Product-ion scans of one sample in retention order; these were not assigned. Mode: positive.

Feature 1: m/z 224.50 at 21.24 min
picco 67.055: 1582; picco 95.084: 1874; picco 135.115: 1638; picco 149.022: 9999; picco 159.063: 2013; picco 163.146: 1803; picco 173.079: 1887; picco 177.126: 1983; picco 205.159: 9608; picco 207.034: 1958; picco 214.093: 2329; picco 217.108: 2273; picco 219.172: 1704; picco 220.184: 4016

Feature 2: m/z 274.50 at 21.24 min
picco 57.070: 338; picco 121.030: 333; picco 149.024: 9999; picco 150.028: 1913; picco 205.088: 653; picco 256.300: 512; picco 270.280: 544

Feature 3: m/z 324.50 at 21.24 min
picco 95.085: 1633; picco 107.075: 2075; picco 121.101: 1654; picco 133.096: 1682; picco 147.078: 2145; picco 151.095: 3327; picco 229.223: 1504; picco 277.215: 1687; picco 301.136: 1535; picco 304.297: 3125; picco 311.256: 2184; picco 311.301: 9999; picco 312.312: 2553; picco 319.279: 3393

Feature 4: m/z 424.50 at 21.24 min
picco 133.088: 3418; picco 185.082: 2934; picco 239.151: 9999; picco 377.326: 4050; picco 385.309: 4265; picco 387.327: 3960; picco 401.328: 4480; picco 403.324: 8075; picco 405.340: 7031; picco 413.326: 3640; picco 415.353: 3999; picco 419.317: 5751; picco 421.350: 8388; picco 422.348: 2895

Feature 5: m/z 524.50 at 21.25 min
picco 327.202: 4294; picco 475.383: 6303; picco 491.372: 4123; picco 493.388: 4504; picco 501.395: 9999; picco 502.397: 4348; picco 503.326: 8349; picco 505.330: 6484; picco 507.351: 6176; picco 509.381: 5375; picco 513.358: 6376; picco 515.372: 7157; picco 517.388: 4460; picco 519.404: 5419

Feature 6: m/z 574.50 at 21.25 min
picco 279.232: 4985; picco 371.227: 3142; picco 519.404: 4553; picco 537.413: 3496; picco 550.627: 9633; picco 551.366: 3715; picco 551.637: 5087; picco 555.354: 3457; picco 557.367: 8866; picco 558.370: 3481; picco 559.394: 9999; picco 560.398: 4006; picco 570.458: 7123; picco 571.456: 3442

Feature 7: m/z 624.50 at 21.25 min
picco 184.074: 3899; picco 355.070: 4921; picco 605.422: 5073; picco 606.424: 4047; picco 607.349: 3603; picco 607.431: 3794; picco 610.182: 6171; picco 611.177: 4519; picco 614.482: 6908; picco 615.449: 7646; picco 617.459: 6933; picco 619.479: 9999; picco 620.479: 4189; picco 621.404: 4018

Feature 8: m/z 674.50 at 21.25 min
picco 184.074: 3474; picco 309.279: 5497; picco 647.357: 9999; picco 648.359: 5087; picco 650.441: 3669; picco 651.456: 3420; picco 653.438: 3872; picco 657.426: 5439; picco 658.502: 6674; picco 659.516: 2575; picco 663.441: 5673; picco 664.389: 6176; picco 665.406: 5668; picco 672.456: 2563

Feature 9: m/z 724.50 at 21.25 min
picco 184.074: 9999; picco 309.280: 5341; picco 310.284: 1232; picco 701.558: 1474; picco 702.534: 4270; picco 703.574: 9213; picco 704.577: 3701; picco 705.418: 1423; picco 708.475: 1926; picco 711.431: 1192; picco 716.479: 3449; picco 716.982: 2259; picco 717.485: 1449; picco 719.562: 1400

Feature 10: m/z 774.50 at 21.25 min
picco 184.074: 6069; picco 309.280: 5165; picco 752.493: 2820; picco 756.548: 5004; picco 757.547: 3784; picco 758.561: 2610; picco 760.507: 5556; picco 761.010: 4499; picco 761.511: 2783; picco 767.509: 3784; picco 768.527: 2719; picco 769.502: 2917; picco 772.583: 9999; picco 774.511: 1621

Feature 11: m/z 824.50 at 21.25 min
picco 184.075: 3020; picco 309.281: 5883; picco 802.547: 1849; picco 804.539: 7675; picco 805.040: 4824; picco 805.538: 4821; picco 806.571: 9999; picco 807.579: 4594; picco 808.572: 2495; picco 811.507: 3161; picco 815.511: 1677; picco 818.521: 4284; picco 819.518: 1749; picco 820.529: 2561

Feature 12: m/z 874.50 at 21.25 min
picco 309.281: 6645; picco 603.533: 8647; picco 604.540: 7685; picco 853.606: 4685; picco 855.555: 4431; picco 859.046: 4170; picco 859.538: 6728; picco 862.554: 6122; picco 869.500: 6498; picco 870.001: 4995; picco 870.515: 5312; picco 870.565: 9999; picco 871.084: 7734; picco 871.594: 5190

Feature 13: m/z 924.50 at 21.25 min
picco 627.527: 8832; picco 901.522: 8573; picco 902.564: 7704; picco 904.512: 7660; picco 905.499: 5556; picco 906.642: 4550; picco 907.626: 4545; picco 909.563: 9999; picco 910.506: 4431; picco 911.575: 4433; picco 914.602: 5722; picco 915.092: 5073; picco 919.558: 4323; picco 920.521: 4843

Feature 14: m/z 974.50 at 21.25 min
picco 487.337: 6938; picco 533.374: 6401; picco 953.447: 7919; picco 953.612: 9999; picco 955.584: 7944; picco 957.543: 7973; picco 958.593: 8290; picco 961.625: 6269; picco 963.477: 9433; picco 963.683: 7729; picco 964.243: 8534; picco 964.711: 8012; picco 970.613: 6894; picco 972.550: 6284

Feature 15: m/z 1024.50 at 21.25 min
picco 557.321: 6557; picco 575.358: 6508; picco 1002.628: 6669; picco 1003.413: 9296; picco 1004.673: 6933; picco 1007.589: 7646; picco 1008.645: 7143; picco 1009.566: 9096; picco 1011.670: 6699; picco 1012.120: 9999; picco 1013.704: 8886; picco 1017.665: 9096; picco 1018.612: 9843; picco 1020.669: 8427

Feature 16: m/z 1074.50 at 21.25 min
picco 569.289: 4777; picco 597.347: 4909; picco 611.310: 4448; picco 1050.673: 4519; picco 1054.728: 5844; picco 1057.664: 6962; picco 1058.697: 7162; picco 1059.656: 5634; picco 1061.696: 4797; picco 1063.734: 6059; picco 1067.637: 6767; picco 1068.612: 5034; picco 1069.682: 9999; picco 1072.796: 6367

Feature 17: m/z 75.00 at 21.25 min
picco 53.003: 1918; picco 53.039: 338; picco 59.050: 9999; picco 60.048: 922; picco 61.031: 1763; picco 65.039: 412; picco 67.052: 376; picco 69.045: 1018; picco 70.066: 749; picco 72.081: 388; picco 73.064: 589

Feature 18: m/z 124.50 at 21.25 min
picco 58.065: 2976; picco 59.049: 7865; picco 59.071: 1295; picco 65.038: 3274; picco 72.079: 2324; picco 73.063: 2593; picco 79.053: 1401; picco 81.066: 1301; picco 108.077: 1549; picco 114.093: 1283; picco 118.086: 9999; picco 121.029: 1780; picco 121.087: 1363; picco 122.097: 1280

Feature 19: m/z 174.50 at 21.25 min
picco 57.070: 1009; picco 91.054: 1031; picco 93.064: 1123; picco 102.092: 1854; picco 135.044: 909; picco 135.102: 1444; picco 143.084: 856; picco 149.024: 3503; picco 158.098: 1615; picco 158.155: 9999; picco 159.157: 867; picco 162.119: 1632; picco 170.096: 1614; picco 172.111: 1338

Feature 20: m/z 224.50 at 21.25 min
picco 91.052: 1322; picco 119.085: 1405; picco 129.071: 1267; picco 145.099: 1618; picco 149.022: 6718; picco 163.147: 1918; picco 177.126: 1532; picco 205.156: 9999; picco 206.159: 1473; picco 207.031: 1794; picco 207.164: 1357; picco 217.108: 1643; picco 219.174: 3242; picco 220.181: 2524

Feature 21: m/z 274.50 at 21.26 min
picco 57.069: 356; picco 81.068: 330; picco 95.084: 352; picco 121.026: 325; picco 149.022: 9999; picco 150.026: 1070; picco 205.085: 798; picco 256.298: 594; picco 270.278: 452

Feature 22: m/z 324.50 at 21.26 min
picco 121.102: 1521; picco 147.081: 1584; picco 151.099: 2001; picco 229.223: 1749; picco 241.180: 1378; picco 304.302: 3523; picco 307.253: 1957; picco 309.233: 2191; picco 311.254: 1899; picco 311.303: 9999; picco 312.318: 2651; picco 317.113: 1853; picco 319.276: 2536; picco 320.282: 1421

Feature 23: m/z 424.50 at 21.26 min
picco 133.088: 3952; picco 185.083: 2946; picco 239.151: 9999; picco 385.315: 4577; picco 387.324: 3982; picco 401.312: 4133; picco 403.329: 7865; picco 405.339: 7948; picco 407.322: 2890; picco 413.318: 3127; picco 415.294: 5380; picco 419.321: 6025; picco 421.346: 8686; picco 422.346: 3432

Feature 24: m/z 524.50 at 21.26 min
picco 327.204: 4057; picco 473.364: 4895; picco 475.381: 6288; picco 493.390: 4560; picco 501.393: 9999; picco 502.397: 4077; picco 503.327: 9613; picco 505.332: 6069; picco 507.353: 6337; picco 509.384: 5722; picco 513.358: 6225; picco 515.373: 6562; picco 517.385: 4375; picco 519.405: 5693

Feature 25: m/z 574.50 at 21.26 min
picco 279.230: 4111; picco 519.402: 3403; picco 550.628: 9999; picco 551.336: 4209; picco 551.632: 5073; picco 555.344: 3957; picco 557.365: 8359; picco 558.368: 4206; picco 559.391: 8959; picco 559.467: 3430; picco 561.482: 3925; picco 563.357: 4880; picco 570.454: 5473; picco 571.337: 2907

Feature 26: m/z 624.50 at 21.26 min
picco 184.074: 3366; picco 355.073: 3388; picco 605.427: 5400; picco 609.466: 3076; picco 610.188: 4826; picco 613.336: 4331; picco 614.486: 6567; picco 615.451: 6083; picco 616.454: 3015; picco 617.457: 6352; picco 618.447: 3105; picco 619.484: 9999; picco 620.487: 5156; picco 621.410: 2973

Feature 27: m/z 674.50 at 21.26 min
picco 184.073: 2500; picco 309.279: 4770; picco 647.362: 9999; picco 648.360: 5678; picco 651.448: 4599; picco 653.441: 3930; picco 657.430: 4641; picco 658.508: 5063; picco 659.409: 2345; picco 661.405: 3217; picco 663.433: 6274; picco 664.402: 6469; picco 665.406: 6191; picco 667.408: 2364

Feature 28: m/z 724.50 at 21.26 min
picco 184.074: 9999; picco 309.279: 5214; picco 310.284: 1383; picco 701.565: 1304; picco 702.538: 4170; picco 703.571: 8070; picco 704.572: 4506; picco 705.411: 2478; picco 705.568: 1665; picco 708.466: 1648; picco 716.491: 3198; picco 716.984: 1896; picco 717.492: 1900; picco 717.575: 1152

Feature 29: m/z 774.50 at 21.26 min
picco 184.073: 5112; picco 309.279: 4841; picco 752.499: 2157; picco 754.543: 1446; picco 755.555: 1509; picco 756.552: 5058; picco 757.555: 3327; picco 758.569: 1883; picco 760.513: 5351; picco 761.007: 3244; picco 761.507: 2636; picco 767.518: 4004; picco 768.512: 3593; picco 772.577: 9999

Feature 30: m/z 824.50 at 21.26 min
picco 184.073: 4211; picco 309.279: 6147; picco 796.525: 1794; picco 802.515: 2335; picco 804.534: 7133; picco 805.035: 6015; picco 805.538: 5053; picco 806.565: 9999; picco 807.567: 5864; picco 808.573: 2478; picco 811.518: 1952; picco 815.530: 2353; picco 818.517: 4443; picco 819.523: 2766

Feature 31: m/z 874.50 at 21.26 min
picco 309.278: 5273; picco 599.506: 3484; picco 603.536: 5922; picco 627.538: 3613; picco 851.517: 3840; picco 855.561: 6230; picco 856.549: 4689; picco 857.565: 5844; picco 858.529: 3535; picco 859.030: 3686; picco 864.537: 3781; picco 870.563: 9999; picco 871.069: 6049; picco 871.578: 5888

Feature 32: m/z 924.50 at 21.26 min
picco 625.513: 2739; picco 627.538: 9999; picco 628.542: 5434; picco 887.557: 3737; picco 901.513: 6264; picco 902.549: 2624; picco 905.594: 2306; picco 906.605: 2467; picco 907.633: 2464; picco 909.547: 4450; picco 911.546: 3889; picco 913.419: 2481; picco 913.520: 3064; picco 914.612: 2649

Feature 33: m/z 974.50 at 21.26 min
picco 487.337: 7413; picco 503.319: 9999; picco 507.363: 6388; picco 531.348: 8854; picco 551.308: 6117; picco 953.511: 6127; picco 954.657: 7101; picco 955.603: 7101; picco 958.043: 7578; picco 958.602: 9949; picco 963.542: 7634; picco 963.681: 9532; picco 964.718: 7146; picco 966.710: 9763

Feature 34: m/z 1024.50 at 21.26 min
picco 530.314: 5346; picco 541.257: 5849; picco 551.305: 7602; picco 559.391: 6249; picco 567.288: 7231; picco 569.292: 5341; picco 597.360: 7265; picco 1006.478: 9999; picco 1008.540: 5449; picco 1011.659: 6284; picco 1014.611: 6103; picco 1017.670: 7582; picco 1018.602: 7768; picco 1019.598: 9491

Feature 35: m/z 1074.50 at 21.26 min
picco 569.307: 6874; picco 575.385: 6611; picco 1057.708: 5483; picco 1058.650: 5092; picco 1059.676: 5283; picco 1061.485: 6093; picco 1062.655: 6728; picco 1064.620: 5903; picco 1065.587: 7143; picco 1066.586: 7743; picco 1067.591: 5717; picco 1068.627: 9999; picco 1070.686: 7172; picco 1072.722: 7763

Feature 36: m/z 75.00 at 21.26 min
picco 53.003: 1466; picco 53.038: 608; picco 58.063: 544; picco 59.050: 9999; picco 60.051: 912; picco 60.081: 356; picco 61.029: 1164; picco 62.018: 358; picco 65.040: 323; picco 69.045: 833; picco 70.066: 312

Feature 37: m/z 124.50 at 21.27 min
picco 58.066: 4170; picco 59.049: 7387; picco 59.071: 1515; picco 65.039: 3598; picco 73.066: 3130; picco 77.039: 2322; picco 91.054: 2106; picco 92.048: 1459; picco 108.082: 3298; picco 109.078: 1537; picco 118.087: 9999; picco 119.088: 1970; picco 121.028: 3296; picco 122.095: 2032

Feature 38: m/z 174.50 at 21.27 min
picco 73.065: 791; picco 102.091: 1225; picco 115.050: 903; picco 117.065: 797; picco 128.062: 950; picco 135.105: 1193; picco 149.023: 3232; picco 153.128: 958; picco 158.096: 1129; picco 158.154: 9999; picco 162.119: 1122; picco 163.040: 1311; picco 169.082: 905; picco 170.097: 1150

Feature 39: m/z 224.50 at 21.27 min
picco 67.053: 2066; picco 93.067: 2359; picco 95.082: 1627; picco 133.099: 1783; picco 135.116: 1761; picco 145.101: 2008; picco 149.021: 9330; picco 159.066: 2098; picco 205.158: 9999; picco 207.033: 1623; picco 217.105: 2893; picco 219.171: 1629; picco 220.180: 3750; picco 222.108: 2207

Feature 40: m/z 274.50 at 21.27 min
picco 57.069: 337; picco 121.028: 357; picco 149.023: 9999; picco 150.025: 2325; picco 205.087: 590; picco 256.301: 534; picco 270.279: 405

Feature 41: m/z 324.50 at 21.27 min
picco 147.081: 2212; picco 151.098: 2876; picco 171.116: 1709; picco 175.149: 1727; picco 301.222: 1780; picco 304.300: 4323; picco 305.243: 1878; picco 307.254: 2778; picco 311.242: 2137; picco 311.305: 9999; picco 312.310: 3901; picco 313.272: 1821; picco 317.114: 2007; picco 319.277: 3022

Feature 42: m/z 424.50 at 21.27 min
picco 133.086: 4228; picco 239.149: 9999; picco 377.324: 5273; picco 383.293: 3298; picco 385.306: 5551; picco 387.327: 5034; picco 401.309: 4487; picco 403.322: 9262; picco 405.332: 9721; picco 415.282: 6244; picco 415.344: 3896; picco 417.335: 3696; picco 419.314: 4926; picco 421.341: 8861

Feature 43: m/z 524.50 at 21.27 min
picco 327.203: 4802; picco 473.363: 5107; picco 475.383: 6845; picco 493.390: 4353; picco 501.394: 9999; picco 502.393: 4245; picco 503.325: 8178; picco 505.327: 6508; picco 507.354: 6415; picco 509.384: 6977; picco 513.358: 5336; picco 515.370: 7079; picco 517.385: 4067; picco 519.406: 5229

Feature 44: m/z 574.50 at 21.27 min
picco 279.231: 3508; picco 550.628: 9066; picco 551.363: 3300; picco 551.631: 4787; picco 555.346: 3506; picco 557.368: 9506; picco 558.370: 4616; picco 559.390: 9999; picco 559.467: 3657; picco 560.394: 4013; picco 561.483: 3789; picco 563.339: 4975; picco 569.302: 3242; picco 570.459: 5126

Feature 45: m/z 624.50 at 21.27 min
picco 184.073: 3532; picco 603.480: 3796; picco 605.421: 4882; picco 607.346: 3733; picco 609.461: 3794; picco 610.182: 4626; picco 611.345: 4694; picco 613.330: 3361; picco 614.484: 5776; picco 615.453: 6738; picco 617.456: 8105; picco 619.476: 9999; picco 620.480: 4907; picco 621.425: 5825

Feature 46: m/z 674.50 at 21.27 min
picco 309.278: 4284; picco 647.358: 9999; picco 648.360: 4755; picco 650.445: 3288; picco 651.449: 4729; picco 653.424: 2871; picco 657.414: 7353; picco 658.505: 4648; picco 659.415: 4004; picco 661.409: 3513; picco 663.427: 6342; picco 664.400: 8632; picco 665.415: 6152; picco 672.432: 2812

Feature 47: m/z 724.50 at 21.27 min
picco 184.073: 9999; picco 309.279: 4936; picco 702.534: 4077; picco 703.570: 8422; picco 704.566: 4477; picco 705.402: 2263; picco 707.968: 1028; picco 708.465: 1440; picco 711.480: 1042; picco 716.482: 3669; picco 716.977: 2190; picco 717.484: 1822; picco 718.562: 1371; picco 719.564: 1603

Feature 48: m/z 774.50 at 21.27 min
picco 184.074: 5283; picco 309.280: 4804; picco 752.508: 2116; picco 753.499: 1316; picco 756.553: 4826; picco 757.552: 2419; picco 758.563: 1786; picco 760.510: 3493; picco 761.006: 3437; picco 761.497: 1726; picco 767.514: 3718; picco 768.497: 3440; picco 769.515: 1588; picco 772.583: 9999

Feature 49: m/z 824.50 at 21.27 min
picco 184.074: 3635; picco 309.280: 5244; picco 802.543: 2315; picco 804.536: 7631; picco 805.031: 4655; picco 805.537: 4397; picco 806.568: 9999; picco 807.568: 5532; picco 808.574: 3059; picco 811.528: 3161; picco 818.518: 5156; picco 819.517: 3867; picco 820.513: 3005; picco 821.524: 2739

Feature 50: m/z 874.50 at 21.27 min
picco 599.503: 5244; picco 603.533: 6835; picco 604.532: 4423; picco 851.550: 5063; picco 855.549: 6005; picco 856.556: 5175; picco 859.525: 8466; picco 860.581: 5468; picco 862.558: 4641; picco 863.560: 4191; picco 870.567: 9999; picco 871.078: 8168; picco 871.570: 5327; picco 872.535: 4860

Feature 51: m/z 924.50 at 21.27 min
picco 627.532: 9999; picco 628.527: 4873; picco 901.528: 6581; picco 902.541: 6816; picco 903.550: 4223; picco 904.610: 3608; picco 905.450: 7826; picco 906.456: 4209; picco 909.535: 6235; picco 909.600: 4108; picco 911.562: 3747; picco 912.523: 3986; picco 913.580: 4484; picco 914.604: 4126

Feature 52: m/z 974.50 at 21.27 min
picco 503.315: 7118; picco 551.315: 5478; picco 569.294: 5258; picco 951.506: 9999; picco 956.649: 7035; picco 957.549: 6244; picco 957.992: 8363; picco 958.653: 6025; picco 959.589: 9062; picco 963.492: 6039; picco 964.725: 5214; picco 965.506: 5624; picco 967.575: 6025; picco 972.493: 5444

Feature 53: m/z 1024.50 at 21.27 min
picco 547.333: 4882; picco 559.388: 6088; picco 595.321: 6313; picco 1006.654: 9389; picco 1007.515: 7416; picco 1008.552: 5263; picco 1008.629: 4895; picco 1013.659: 8002; picco 1015.651: 5688; picco 1018.531: 5302; picco 1019.664: 9999; picco 1020.398: 5102; picco 1021.646: 4931; picco 1022.602: 5493

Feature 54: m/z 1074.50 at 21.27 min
picco 613.322: 5551; picco 637.400: 5146; picco 1051.595: 7489; picco 1052.625: 6381; picco 1053.700: 7001; picco 1054.554: 5502; picco 1057.584: 7026; picco 1061.818: 6152; picco 1062.705: 5737; picco 1067.680: 4887; picco 1069.641: 5087; picco 1070.747: 7084; picco 1071.717: 4855; picco 1072.716: 9999

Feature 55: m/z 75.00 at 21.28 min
picco 51.023: 536; picco 53.002: 992; picco 53.039: 591; picco 59.049: 9999; picco 60.048: 551; picco 61.031: 837; picco 69.043: 1039; picco 70.062: 553

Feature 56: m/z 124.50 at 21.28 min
picco 58.064: 6757; picco 59.049: 9276; picco 59.071: 1326; picco 65.038: 3952; picco 72.080: 2003; picco 73.064: 2383; picco 77.039: 2450; picco 92.049: 1467; picco 93.061: 1730; picco 108.082: 1976; picco 116.063: 1377; picco 118.085: 9999; picco 121.027: 2499; picco 122.093: 2043

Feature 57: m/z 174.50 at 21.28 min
picco 73.064: 1163; picco 135.044: 2024; picco 135.101: 1555; picco 149.021: 3859; picco 152.141: 1073; picco 158.097: 1250; picco 158.152: 9999; picco 159.073: 1709; picco 159.157: 1982; picco 161.094: 1450; picco 162.108: 1537; picco 163.037: 1544; picco 170.098: 1380; picco 171.143: 1110

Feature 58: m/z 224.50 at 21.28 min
picco 77.037: 1479; picco 91.052: 1583; picco 93.067: 1577; picco 95.084: 1888; picco 119.084: 1498; picco 129.072: 1882; picco 145.100: 1622; picco 149.023: 8334; picco 159.063: 2851; picco 205.157: 9999; picco 206.161: 1750; picco 207.164: 1590; picco 217.107: 1590; picco 220.181: 2937

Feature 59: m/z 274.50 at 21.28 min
picco 57.069: 361; picco 81.070: 309; picco 95.086: 349; picco 121.029: 364; picco 149.024: 9999; picco 150.027: 1454; picco 205.085: 633; picco 256.266: 431; picco 256.301: 634; picco 270.280: 428

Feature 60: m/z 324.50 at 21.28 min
picco 131.085: 1991; picco 133.098: 1885; picco 151.099: 2593; picco 285.237: 2217; picco 293.213: 1936; picco 301.221: 1966; picco 304.300: 4094; picco 307.254: 3510; picco 311.249: 3000; picco 311.307: 9999; picco 312.315: 2986; picco 317.116: 2207; picco 319.271: 4121; picco 320.293: 1931

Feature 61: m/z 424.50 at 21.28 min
picco 133.085: 4179; picco 185.078: 3078; picco 239.148: 9999; picco 377.331: 4389; picco 385.310: 3820; picco 387.324: 5205; picco 401.316: 4499; picco 403.323: 6054; picco 405.159: 3759; picco 405.333: 7895; picco 407.327: 2959; picco 415.286: 5927; picco 419.312: 5283; picco 421.345: 7489

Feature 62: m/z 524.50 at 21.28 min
picco 327.201: 4597; picco 473.360: 4502; picco 475.379: 5517; picco 501.394: 9711; picco 502.397: 4170; picco 503.324: 9999; picco 504.329: 4472; picco 505.329: 6723; picco 507.351: 6323; picco 509.380: 7040; picco 513.354: 6479; picco 515.367: 7900; picco 517.386: 4895; picco 519.404: 6415

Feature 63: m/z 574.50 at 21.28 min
picco 279.232: 4528; picco 519.406: 3330; picco 550.629: 9999; picco 551.369: 3554; picco 551.635: 4868; picco 555.348: 3081; picco 557.368: 9477; picco 558.377: 3798; picco 559.391: 9799; picco 559.468: 4572; picco 560.395: 3850; picco 561.484: 3669; picco 570.459: 5566; picco 571.336: 3325

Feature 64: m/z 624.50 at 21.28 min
picco 355.071: 3576; picco 605.424: 5727; picco 607.438: 3659; picco 609.458: 4821; picco 610.187: 5952; picco 611.352: 5239; picco 613.334: 3491; picco 613.430: 3296; picco 614.485: 6147; picco 615.450: 6152; picco 617.454: 7817; picco 619.481: 9999; picco 620.489: 4614; picco 621.411: 3532

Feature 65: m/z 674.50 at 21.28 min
picco 184.072: 2514; picco 309.278: 4443; picco 647.355: 9999; picco 648.358: 5000; picco 651.439: 4274; picco 653.424: 3432; picco 657.436: 4802; picco 658.492: 4758; picco 659.412: 3020; picco 661.401: 2849; picco 663.436: 5829; picco 664.405: 8031; picco 665.400: 5981; picco 672.441: 3286

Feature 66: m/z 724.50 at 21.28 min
picco 184.073: 9726; picco 309.281: 5087; picco 702.543: 5170; picco 703.572: 9999; picco 704.571: 5356; picco 705.426: 2099; picco 705.580: 1227; picco 707.964: 1564; picco 708.468: 1437; picco 715.420: 1539; picco 715.567: 1638; picco 716.482: 3508; picco 716.982: 2334; picco 717.479: 1462

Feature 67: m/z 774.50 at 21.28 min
picco 184.073: 4357; picco 309.281: 3806; picco 751.998: 1133; picco 752.503: 1262; picco 755.554: 1499; picco 756.552: 4238; picco 757.557: 2140; picco 758.569: 1665; picco 760.512: 4167; picco 761.012: 2517; picco 761.521: 1910; picco 767.489: 1578; picco 768.519: 2431; picco 772.583: 9999

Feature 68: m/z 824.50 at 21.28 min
picco 184.073: 3410; picco 309.280: 4929; picco 796.020: 1676; picco 804.533: 8979; picco 805.032: 5624; picco 805.534: 3674; picco 806.565: 9999; picco 807.574: 5639; picco 808.577: 2334; picco 811.543: 1579; picco 818.026: 1765; picco 818.518: 6576; picco 819.510: 2418; picco 820.522: 2956

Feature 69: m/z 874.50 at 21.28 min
picco 309.278: 5375; picco 575.503: 6357; picco 599.504: 9604; picco 603.537: 9052; picco 604.543: 6196; picco 627.542: 5561; picco 852.536: 4982; picco 855.566: 5185; picco 856.574: 6288; picco 859.540: 7665; picco 869.490: 9999; picco 870.577: 9320; picco 871.069: 7719; picco 871.564: 5058

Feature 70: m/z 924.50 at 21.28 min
picco 627.537: 9999; picco 628.531: 4455; picco 903.518: 3886; picco 904.837: 3254; picco 905.479: 4804; picco 909.534: 3354; picco 911.538: 4006; picco 913.537: 5639; picco 914.593: 4087; picco 915.465: 3374; picco 917.535: 3449; picco 918.547: 3567; picco 920.467: 3459; picco 921.492: 3283

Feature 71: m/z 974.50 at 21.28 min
picco 489.353: 6767; picco 494.344: 6606; picco 513.357: 7104; picco 527.315: 8090; picco 531.349: 8671; picco 533.380: 6127; picco 551.316: 7323; picco 952.577: 5810; picco 953.637: 6039; picco 956.538: 7714; picco 962.578: 7045; picco 963.501: 9999; picco 964.702: 8266; picco 969.565: 6816

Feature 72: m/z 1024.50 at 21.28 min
picco 529.332: 3706; picco 541.267: 5722; picco 545.324: 3654; picco 551.302: 6679; picco 553.313: 3589; picco 559.401: 5112; picco 1004.568: 5078; picco 1009.690: 3640; picco 1011.609: 9999; picco 1018.678: 5131; picco 1019.663: 5663; picco 1020.622: 4736; picco 1021.662: 3803; picco 1022.596: 4074

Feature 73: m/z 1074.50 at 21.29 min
picco 557.372: 4367; picco 559.413: 4377; picco 567.289: 4968; picco 569.310: 4670; picco 575.365: 5844; picco 589.340: 4497; picco 597.350: 5663; picco 1053.643: 4873; picco 1062.606: 4724; picco 1065.533: 9999; picco 1065.638: 4909; picco 1068.711: 6030; picco 1069.653: 4738; picco 1070.677: 4719

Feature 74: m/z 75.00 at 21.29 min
picco 53.002: 1284; picco 55.052: 424; picco 59.049: 9999; picco 60.048: 584; picco 60.081: 376; picco 61.029: 1360; picco 65.037: 414; picco 69.043: 1319; picco 70.064: 889; picco 72.043: 339; picco 72.080: 436

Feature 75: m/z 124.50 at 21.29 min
picco 58.067: 3542; picco 59.049: 9594; picco 59.071: 2098; picco 65.040: 3818; picco 72.080: 1693; picco 73.064: 4025; picco 77.039: 2353; picco 79.052: 2204; picco 81.066: 1582; picco 106.065: 1535; picco 108.077: 2060; picco 118.084: 9999; picco 121.028: 2680; picco 122.092: 2739

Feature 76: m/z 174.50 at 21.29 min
picco 55.053: 892; picco 73.062: 1211; picco 93.066: 947; picco 102.089: 1412; picco 135.043: 1323; picco 135.114: 1374; picco 149.025: 2903; picco 150.028: 871; picco 157.089: 1267; picco 158.100: 1266; picco 158.155: 9999; picco 159.157: 1034; picco 170.092: 1065; picco 171.096: 1122

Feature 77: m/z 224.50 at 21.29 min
picco 81.069: 1556; picco 93.068: 1980; picco 119.084: 2685; picco 149.024: 9252; picco 159.062: 2063; picco 173.087: 1553; picco 189.132: 1664; picco 203.140: 1983; picco 205.158: 9999; picco 206.165: 2098; picco 207.174: 2046; picco 217.113: 1872; picco 219.175: 2868; picco 220.181: 3147

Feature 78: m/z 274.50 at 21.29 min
picco 57.069: 344; picco 95.084: 334; picco 121.027: 359; picco 149.022: 9999; picco 150.025: 1166; picco 205.086: 646; picco 256.264: 500; picco 256.298: 527; picco 270.282: 443

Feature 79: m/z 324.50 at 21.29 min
picco 91.054: 1700; picco 147.080: 2344; picco 151.096: 3471; picco 199.161: 1654; picco 241.179: 1593; picco 301.134: 1693; picco 304.298: 3737; picco 305.240: 1831; picco 307.223: 1875; picco 311.237: 1651; picco 311.304: 9999; picco 312.307: 2510; picco 319.273: 1831; picco 321.136: 1612

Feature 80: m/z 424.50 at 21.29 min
picco 133.090: 3830; picco 239.149: 9999; picco 377.338: 4560; picco 385.308: 5336; picco 387.324: 5229; picco 401.316: 5766; picco 403.325: 7460; picco 405.157: 3527; picco 405.337: 8359; picco 415.282: 4794; picco 415.346: 4089; picco 417.350: 3195; picco 419.320: 6303; picco 421.339: 8354

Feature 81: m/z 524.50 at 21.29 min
picco 327.203: 3486; picco 475.383: 4301; picco 501.391: 8915; picco 502.397: 3235; picco 503.324: 9999; picco 503.398: 3718; picco 504.327: 3610; picco 505.330: 6518; picco 507.352: 4824; picco 509.381: 5732; picco 513.357: 6035; picco 515.371: 5893; picco 517.385: 4641; picco 519.404: 5849

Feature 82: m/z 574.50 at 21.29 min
picco 279.230: 3681; picco 550.629: 8378; picco 551.364: 3864; picco 551.631: 4062; picco 555.347: 3086; picco 557.367: 9999; picco 558.376: 3606; picco 559.387: 9545; picco 559.469: 2863; picco 560.393: 3676; picco 561.405: 3122; picco 561.484: 2469; picco 569.294: 2783; picco 570.455: 3740

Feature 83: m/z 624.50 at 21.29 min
picco 603.506: 3737; picco 605.427: 4790; picco 609.452: 3161; picco 610.186: 4191; picco 611.341: 4751; picco 613.329: 3105; picco 614.481: 3786; picco 615.443: 6562; picco 616.441: 3159; picco 617.451: 6410; picco 618.452: 3200; picco 619.480: 9999; picco 620.489: 4675; picco 621.413: 3708

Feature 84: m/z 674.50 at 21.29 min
picco 309.277: 3642; picco 647.356: 9999; picco 648.364: 5097; picco 650.440: 3403; picco 653.421: 2834; picco 657.428: 5419; picco 658.508: 5663; picco 659.422: 3379; picco 659.503: 2741; picco 661.404: 3017; picco 663.430: 6210; picco 664.395: 7670; picco 665.393: 5288; picco 672.443: 2680

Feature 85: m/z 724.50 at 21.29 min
picco 184.073: 9999; picco 309.278: 5097; picco 702.535: 4177; picco 703.574: 8002; picco 704.571: 3984; picco 705.404: 1271; picco 705.576: 1662; picco 707.970: 1216; picco 708.470: 2167; picco 716.486: 3723; picco 716.986: 1462; picco 717.491: 2336; picco 718.512: 1359; picco 719.562: 1525

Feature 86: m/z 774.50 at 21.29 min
picco 184.073: 4057; picco 309.279: 2942; picco 752.500: 1450; picco 755.548: 1533; picco 756.550: 3625; picco 757.550: 2651; picco 758.573: 1202; picco 760.507: 3464; picco 761.008: 2114; picco 761.513: 1658; picco 767.506: 3308; picco 768.515: 2189; picco 769.529: 1251; picco 772.578: 9999

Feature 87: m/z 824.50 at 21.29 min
picco 184.074: 4074; picco 309.279: 6049; picco 802.508: 1566; picco 804.534: 6059; picco 805.037: 4279; picco 805.538: 3808; picco 806.567: 9999; picco 807.567: 5346; picco 808.573: 2430; picco 816.560: 1578; picco 818.521: 4238; picco 819.514: 3193; picco 820.531: 3203; picco 821.536: 1727

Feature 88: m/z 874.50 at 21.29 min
picco 599.500: 4809; picco 603.532: 8236; picco 850.539: 4340; picco 854.578: 6410; picco 855.563: 4682; picco 856.569: 5429; picco 859.521: 4274; picco 864.526: 4536; picco 869.500: 6952; picco 869.983: 5219; picco 870.498: 4235; picco 870.569: 9999; picco 871.068: 6464; picco 871.564: 6064

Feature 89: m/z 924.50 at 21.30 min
picco 481.357: 3159; picco 509.370: 3369; picco 627.526: 9999; picco 628.539: 5131; picco 888.577: 2658; picco 901.537: 6293; picco 904.582: 3938; picco 905.584: 3711; picco 908.267: 2917; picco 909.532: 3481; picco 911.559: 5302; picco 914.036: 2607; picco 914.556: 3647; picco 915.603: 3176

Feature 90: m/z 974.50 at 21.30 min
picco 509.380: 8505; picco 529.338: 9232; picco 531.351: 7441; picco 950.587: 6254; picco 952.654: 6298; picco 958.647: 8520; picco 961.664: 9999; picco 963.467: 8046; picco 965.496: 9281; picco 966.664: 7079; picco 967.683: 6796; picco 968.648: 6103; picco 969.634: 7787; picco 970.581: 8280

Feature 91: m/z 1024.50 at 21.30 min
picco 557.372: 6786; picco 559.390: 6235; picco 567.295: 8490; picco 1003.621: 6161; picco 1008.924: 7289; picco 1013.594: 5683; picco 1015.033: 9999; picco 1015.634: 7538; picco 1016.515: 5693; picco 1017.627: 8632; picco 1018.714: 8612; picco 1019.642: 8691; picco 1020.534: 5927; picco 1020.698: 5952

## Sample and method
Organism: Homo sapiens
MS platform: TripleTOF 5600+
Sample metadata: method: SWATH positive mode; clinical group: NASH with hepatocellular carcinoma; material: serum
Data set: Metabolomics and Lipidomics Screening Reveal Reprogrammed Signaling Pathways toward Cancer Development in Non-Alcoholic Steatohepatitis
